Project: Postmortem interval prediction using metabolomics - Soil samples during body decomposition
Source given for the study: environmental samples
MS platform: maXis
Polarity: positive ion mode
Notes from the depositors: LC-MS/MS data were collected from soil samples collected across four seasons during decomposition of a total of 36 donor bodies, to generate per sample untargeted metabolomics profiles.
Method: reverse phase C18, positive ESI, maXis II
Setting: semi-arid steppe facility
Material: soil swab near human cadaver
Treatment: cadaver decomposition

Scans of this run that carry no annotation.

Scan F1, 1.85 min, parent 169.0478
-----
169.047: 100
156.987: 23
145.020: 15
112.115: 12
141.053: 7
-----

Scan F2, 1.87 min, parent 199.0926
-----
199.093: 100
181.083: 19
182.017: 17
183.108: 14
163.062: 7
-----

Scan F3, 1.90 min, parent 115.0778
-----
115.077: 100
114.093: 61
-----

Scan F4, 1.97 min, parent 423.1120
-----
291.085: 100
292.086: 22
139.038: 17
123.041: 9
165.063: 5
169.053: 4
124.045: 3
207.063: 3
223.059: 3
147.043: 3
-----

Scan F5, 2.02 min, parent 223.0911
-----
223.093: 100
205.076: 10
93.072: 7
207.062: 6
-----

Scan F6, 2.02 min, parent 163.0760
-----
105.035: 100
91.033: 69
106.033: 50
123.045: 38
-----

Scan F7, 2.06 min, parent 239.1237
-----
163.075: 100
163.028: 33
164.068: 28
105.033: 13
171.094: 11
223.103: 11
181.087: 10
117.085: 9
165.059: 7
163.002: 7
-----

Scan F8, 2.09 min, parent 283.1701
-----
283.172: 100
133.087: 36
177.105: 33
195.121: 28
209.191: 23
97.067: 22
281.139: 19
273.047: 17
149.125: 14
173.139: 14
-----

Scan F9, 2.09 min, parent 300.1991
-----
283.172: 100
133.088: 20
284.174: 17
257.151: 11
183.113: 9
233.081: 9
239.143: 8
177.109: 7
284.136: 7
286.962: 6
-----

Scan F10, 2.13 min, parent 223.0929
-----
223.090: 100
153.089: 9
181.094: 9
147.082: 7
200.974: 6
187.126: 5
182.985: 4
-----

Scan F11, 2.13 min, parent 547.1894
-----
337.101: 100
338.106: 26
233.075: 16
337.003: 4
339.114: 3
303.087: 3
526.983: 2
-----

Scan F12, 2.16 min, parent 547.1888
-----
337.103: 100
338.108: 23
233.077: 19
337.029: 6
233.046: 4
261.108: 4
307.120: 2
339.114: 2
365.095: 2
133.946: 2
-----

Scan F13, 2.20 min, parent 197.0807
-----
179.062: 100
181.077: 98
180.067: 55
151.038: 51
126.050: 50
191.076: 49
185.057: 48
182.013: 45
151.023: 40
179.020: 35
-----

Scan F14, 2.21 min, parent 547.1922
-----
337.103: 100
338.109: 27
233.077: 13
337.018: 4
309.094: 3
233.051: 3
95.014: 3
339.060: 3
175.076: 2
238.056: 2
-----

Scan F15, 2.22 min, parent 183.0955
-----
183.093: 100
159.980: 36
154.116: 20
167.104: 19
159.950: 18
113.959: 18
109.102: 16
89.939: 16
165.078: 15
99.052: 14
-----

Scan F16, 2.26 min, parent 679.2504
-----
365.136: 100
337.103: 54
366.133: 32
338.112: 9
338.069: 6
339.128: 5
337.027: 4
367.135: 3
181.070: 3
546.136: 2
-----

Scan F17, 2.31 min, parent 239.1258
-----
163.078: 100
105.034: 32
113.015: 31
164.079: 28
183.089: 26
113.050: 21
223.142: 18
180.093: 15
163.034: 14
109.098: 13
-----

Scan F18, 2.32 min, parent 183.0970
-----
183.093: 100
159.960: 30
99.084: 26
93.070: 20
107.076: 19
85.105: 15
160.015: 14
123.083: 12
121.027: 10
136.090: 9
-----

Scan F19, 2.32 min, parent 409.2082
-----
233.079: 100
391.185: 99
339.174: 45
256.119: 43
249.120: 40
349.154: 36
199.093: 35
251.129: 35
393.162: 34
357.239: 33
-----

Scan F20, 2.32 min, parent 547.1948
-----
337.103: 100
338.108: 27
233.077: 13
235.086: 4
365.136: 3
234.088: 3
261.112: 3
143.091: 3
339.109: 2
292.164: 2
-----

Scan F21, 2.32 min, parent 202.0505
-----
202.050: 100
183.138: 81
101.031: 20
183.093: 17
161.103: 13
183.013: 13
141.043: 6
102.865: 4
-----

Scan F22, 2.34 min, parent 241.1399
-----
241.140: 100
205.121: 8
181.044: 6
123.047: 5
126.058: 5
223.139: 5
94.031: 4
184.071: 4
165.079: 4
225.089: 4
-----

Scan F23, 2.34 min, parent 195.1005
-----
101.041: 100
106.042: 72
-----

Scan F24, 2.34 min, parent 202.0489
-----
202.052: 100
183.138: 37
184.151: 21
169.083: 19
149.060: 18
171.050: 16
123.083: 12
91.035: 8
-----

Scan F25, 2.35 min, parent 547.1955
-----
337.105: 100
338.109: 26
233.077: 13
365.134: 8
233.050: 7
339.113: 5
337.149: 4
336.938: 3
313.151: 2
327.073: 2
-----

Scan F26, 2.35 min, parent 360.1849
-----
163.074: 100
164.079: 11
303.136: 10
326.145: 5
208.100: 5
233.083: 5
197.029: 4
149.030: 4
183.992: 4
343.153: 4
-----

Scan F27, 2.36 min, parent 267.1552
-----
267.154: 100
243.055: 11
223.141: 8
231.065: 7
174.063: 7
249.111: 7
194.114: 6
243.032: 6
109.051: 6
249.151: 5
-----

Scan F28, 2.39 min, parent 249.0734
-----
177.085: 100
196.954: 80
206.026: 78
215.031: 68
231.059: 68
169.085: 63
205.052: 62
220.966: 34
-----

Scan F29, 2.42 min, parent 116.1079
-----
116.110: 100
75.029: 11
93.031: 6
-----

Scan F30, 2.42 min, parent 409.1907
-----
357.238: 100
407.166: 95
149.060: 56
247.068: 52
371.169: 47
177.016: 42
268.033: 42
209.087: 41
201.103: 40
229.068: 40
-----

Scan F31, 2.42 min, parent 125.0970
-----
125.094: 100
102.978: 33
107.086: 33
107.053: 29
84.961: 25
107.069: 17
-----

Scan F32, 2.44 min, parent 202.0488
-----
202.050: 100
87.025: 17
173.063: 13
183.095: 11
125.086: 8
141.059: 8
179.009: 8
-----

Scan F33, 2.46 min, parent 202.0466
-----
202.048: 100
183.085: 16
149.070: 10
176.964: 9
191.024: 8
183.133: 4
-----

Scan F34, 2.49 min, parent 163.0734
-----
163.073: 100
105.034: 20
106.028: 13
105.018: 12
133.044: 3
-----

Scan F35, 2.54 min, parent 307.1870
-----
165.085: 100
166.095: 17
165.050: 12
248.087: 12
169.075: 11
188.985: 9
287.095: 9
85.025: 8
125.099: 8
229.118: 8
-----

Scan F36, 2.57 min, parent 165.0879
-----
165.086: 100
105.036: 23
107.074: 10
143.983: 10
142.000: 7
161.998: 7
147.088: 7
133.064: 6
-----

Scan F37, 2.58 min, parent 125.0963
-----
125.094: 100
107.088: 44
84.961: 11
-----

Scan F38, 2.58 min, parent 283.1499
-----
283.149: 100
281.138: 17
265.104: 10
265.145: 9
165.056: 9
101.046: 8
96.052: 7
177.041: 6
160.088: 6
227.179: 6
-----

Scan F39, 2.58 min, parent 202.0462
-----
202.047: 100
143.068: 14
153.126: 14
185.129: 14
185.080: 10
169.116: 10
121.963: 6
-----

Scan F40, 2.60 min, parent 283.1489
-----
281.138: 100
163.152: 43
167.145: 31
265.134: 29
265.252: 28
109.064: 26
109.100: 25
205.195: 24
261.049: 23
259.027: 23
-----

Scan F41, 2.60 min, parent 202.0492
-----
202.049: 100
107.062: 11
109.026: 11
115.063: 10
151.072: 9
155.107: 8
183.142: 8
128.844: 3
-----

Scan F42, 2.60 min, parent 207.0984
-----
207.097: 100
110.967: 18
188.091: 17
105.031: 17
181.004: 12
171.107: 11
197.009: 9
115.041: 5
190.059: 5
-----

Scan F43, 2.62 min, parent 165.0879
-----
165.089: 100
105.035: 22
143.987: 9
125.984: 8
145.029: 6
149.090: 6
120.079: 6
137.084: 5
149.986: 5
124.068: 4
-----

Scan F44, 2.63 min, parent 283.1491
-----
283.149: 100
99.120: 17
207.009: 16
182.153: 14
281.140: 13
175.097: 12
247.244: 11
195.185: 11
109.097: 10
265.147: 10
-----

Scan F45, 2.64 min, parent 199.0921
-----
199.093: 100
164.068: 8
105.025: 6
181.135: 6
176.057: 6
133.075: 5
140.026: 5
138.936: 5
109.065: 5
97.067: 4
-----

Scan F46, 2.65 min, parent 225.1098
-----
207.136: 100
99.043: 76
209.146: 74
218.092: 54
207.112: 54
151.102: 42
119.079: 41
101.053: 37
147.120: 36
94.006: 36
-----

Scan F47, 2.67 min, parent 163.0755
-----
163.072: 100
105.036: 20
135.048: 9
106.034: 7
160.010: 6
137.132: 2
-----

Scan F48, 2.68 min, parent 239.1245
-----
163.074: 100
239.124: 74
175.118: 23
220.093: 22
165.078: 20
113.099: 19
105.035: 17
149.064: 17
195.095: 17
179.180: 16
-----

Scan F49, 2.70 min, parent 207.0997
-----
189.080: 100
149.039: 86
171.115: 82
189.126: 76
153.093: 75
105.031: 69
191.070: 68
191.109: 59
163.017: 56
166.175: 42
-----

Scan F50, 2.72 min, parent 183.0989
-----
183.096: 100
165.083: 24
159.970: 23
160.969: 19
95.052: 16
103.018: 15
167.108: 14
177.960: 13
97.066: 11
113.942: 10
-----

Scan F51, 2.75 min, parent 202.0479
-----
202.046: 100
183.141: 11
187.100: 10
185.125: 7
178.969: 6
137.011: 6
171.021: 5
-----

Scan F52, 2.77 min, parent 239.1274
-----
239.124: 100
163.075: 58
105.037: 22
165.083: 22
164.062: 18
107.053: 17
95.090: 17
221.046: 16
164.081: 15
137.086: 14
-----

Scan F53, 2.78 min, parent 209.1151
-----
209.114: 100
149.057: 66
123.076: 33
105.033: 27
99.082: 26
151.112: 26
150.100: 16
191.141: 15
151.051: 15
193.093: 14
-----

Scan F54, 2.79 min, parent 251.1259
-----
251.126: 100
96.047: 5
111.036: 5
175.153: 4
186.119: 4
235.092: 4
204.183: 4
214.986: 4
135.056: 4
169.120: 4
-----

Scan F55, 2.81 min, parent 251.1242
-----
251.128: 100
175.094: 7
100.049: 4
165.098: 4
215.109: 4
230.003: 4
249.088: 4
205.008: 3
117.087: 3
189.129: 3
-----

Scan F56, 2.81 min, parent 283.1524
-----
283.155: 100
281.130: 30
219.138: 27
163.071: 20
211.137: 18
251.124: 18
225.055: 16
155.109: 15
211.075: 15
265.140: 15
-----

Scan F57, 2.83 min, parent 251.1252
-----
251.122: 100
217.079: 6
191.066: 4
173.049: 4
201.088: 4
214.236: 3
124.027: 3
175.078: 3
211.100: 3
205.067: 3
-----

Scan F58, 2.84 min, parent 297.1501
-----
279.143: 100
257.245: 83
211.060: 76
237.110: 64
279.102: 63
99.084: 55
105.037: 51
284.038: 50
143.111: 48
228.083: 47
-----

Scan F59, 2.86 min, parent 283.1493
-----
283.149: 100
227.197: 25
265.239: 25
181.049: 25
109.100: 25
247.241: 25
209.191: 22
93.069: 22
209.167: 19
205.122: 18
-----

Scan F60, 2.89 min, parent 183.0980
-----
183.100: 100
131.965: 15
113.969: 11
121.101: 11
165.128: 11
159.937: 10
167.103: 10
95.044: 9
149.989: 9
93.071: 9
-----
